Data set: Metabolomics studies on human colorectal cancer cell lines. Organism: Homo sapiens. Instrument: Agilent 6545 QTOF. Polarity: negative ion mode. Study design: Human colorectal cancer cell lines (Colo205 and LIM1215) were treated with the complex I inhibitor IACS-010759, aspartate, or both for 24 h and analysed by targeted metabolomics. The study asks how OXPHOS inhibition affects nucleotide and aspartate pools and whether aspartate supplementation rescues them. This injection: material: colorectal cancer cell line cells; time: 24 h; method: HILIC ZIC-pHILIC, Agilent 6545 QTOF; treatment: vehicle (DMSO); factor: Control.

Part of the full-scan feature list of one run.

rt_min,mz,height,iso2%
30.33,252.998,2.6e4,-
30.33,440.872,1.9e4,28
30.33,444.973,1.8e4,-
30.33,325.205,1.4e4,-
30.33,76.981,1.4e4,-
30.33,380.905,1.1e4,21
30.34,434.100,1.6e4,-
30.34,339.903,1.2e4,-
30.37,234.004,2.4e4,-
30.37,190.014,1.5e4,-
30.75,806.990,1.9e4,-
30.78,982.043,3.9e5,-
30.79,984.001,3.2e4,-
30.84,981.995,9.4e5,-
30.90,983.000,1.7e5,-
30.93,435.107,2.0e4,-
30.94,827.988,1.6e4,-
31.00,805.987,9.6e4,-
32.02,805.985,1.6e4,-
